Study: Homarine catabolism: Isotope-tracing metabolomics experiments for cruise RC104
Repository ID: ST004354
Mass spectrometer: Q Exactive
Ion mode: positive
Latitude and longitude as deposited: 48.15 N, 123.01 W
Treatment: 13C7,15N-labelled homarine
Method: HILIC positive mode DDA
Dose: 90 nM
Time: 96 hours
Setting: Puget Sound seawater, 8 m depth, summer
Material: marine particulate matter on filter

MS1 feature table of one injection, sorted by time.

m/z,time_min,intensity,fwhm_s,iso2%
294.9373,14.55,4.6e4,33,-
293.9904,14.55,4.0e4,27,-
367.9578,14.55,3.8e4,24,-
220.9701,14.55,2.4e4,38,-
485.8949,14.55,1.0e4,9,-
262.0338,14.57,6.3e4,33,-
310.9519,14.57,2.9e4,25,-
469.9178,14.57,2.9e4,24,-
235.9501,14.57,2.9e4,27,-
263.9937,14.57,2.1e4,40,-
252.9640,14.57,2.0e4,31,-
251.9151,14.57,1.6e4,29,-
577.9718,14.57,1.6e4,20,-
280.9573,14.57,1.4e4,33,-
828.8794,14.57,1.4e4,27,-
297.0563,14.57,1.2e4,33,-
391.0461,14.57,1.2e4,20,-
256.2630,14.57,1.2e4,84,-
370.9013,14.57,1.1e4,21,-
826.9829,14.57,1.1e4,8,-
816.9479,14.57,9.7e3,12,-
353.9279,14.57,8.4e3,17,-
206.9902,14.57,8.4e3,18,-
133.0558,14.57,8.1e3,22,-
575.9759,14.60,6.2e4,20,-
318.9909,14.60,6.0e4,30,-
494.8678,14.60,4.3e4,42,-
826.8838,14.60,4.3e4,16,-
60.0581,14.60,4.2e4,36,-
420.9005,14.60,4.1e4,51,-
482.9641,14.60,4.1e4,26,-
249.0180,14.60,4.0e4,25,-
597.9579,14.60,3.7e4,27,-
364.0136,14.60,3.5e4,20,-
179.0094,14.60,2.5e4,23,-
409.9310,14.60,2.1e4,21,-
95.5458,14.60,1.8e4,41,-
881.4849,14.60,1.8e4,24,-
699.9054,14.60,1.7e4,20,-
482.0002,14.60,1.4e4,19,-
313.1427,14.60,1.3e4,50,-
145.9853,14.60,1.2e4,69,-
239.0178,14.60,1.2e4,34,-
252.0127,14.60,1.1e4,21,-
297.8969,14.60,8.1e3,20,-
134.0246,14.61,5.7e4,22,-
483.8983,14.61,5.2e4,22,-
95.0494,14.61,4.9e4,19,-
368.9046,14.61,4.8e4,27,-
222.0081,14.61,4.6e4,37,-
345.9881,14.61,4.3e4,21,-
276.0525,14.61,3.3e4,24,-
598.8914,14.61,3.2e4,23,-
766.4911,14.61,2.9e4,16,-
650.4993,14.61,2.6e4,16,-
177.9478,14.61,2.4e4,36,-
395.9508,14.61,1.9e4,24,-
254.9723,14.61,1.7e4,26,-
711.9881,14.61,1.7e4,13,-
231.9941,14.61,1.6e4,21,-
336.0009,14.61,1.5e4,26,-
132.6315,14.61,1.4e4,21,-
409.9682,14.61,1.3e4,25,-
133.4253,14.61,1.2e4,10,-
416.0787,14.61,1.1e4,23,-
175.1227,14.61,1.1e4,62,-
353.9968,14.61,1.1e4,15,-
279.1586,14.61,1.0e4,151,-
249.0207,14.64,6.1e4,21,-
765.4928,14.64,2.8e4,18,-
596.9932,14.64,1.9e4,20,-
153.9568,14.64,1.8e4,23,-
115.0601,14.64,1.7e4,23,-
232.9989,14.64,1.5e4,17,-
279.9605,14.64,1.3e4,37,-
334.9715,14.64,1.1e4,29,-
268.9504,14.64,1.1e4,17,-
201.0342,14.64,9.9e3,25,-
112.0996,14.64,8.8e3,73,-
621.0338,14.64,8.3e3,16,-
161.0588,14.66,5.8e4,26,-
460.9819,14.66,4.8e4,20,-
220.0233,14.66,2.6e4,25,-
584.9110,14.66,1.9e4,20,-
690.9700,14.66,1.5e4,12,-
210.0580,14.66,1.4e4,26,-
495.8687,14.66,1.3e4,36,-
551.8719,14.66,1.3e4,35,-
274.2735,14.66,1.2e4,91,-
385.9345,14.66,1.2e4,46,-
814.8987,14.66,1.1e4,21,-
198.1275,14.66,1.1e4,28,-
827.9449,14.66,1.1e4,20,-
60.0673,14.66,9.0e3,9,-
97.0844,14.66,8.8e3,116,-
367.9703,14.68,4.9e4,27,-
73.5323,14.68,4.2e4,75,-
712.9513,14.68,2.9e4,25,-
510.8454,14.68,2.1e4,31,-
448.8984,14.68,1.7e4,22,-
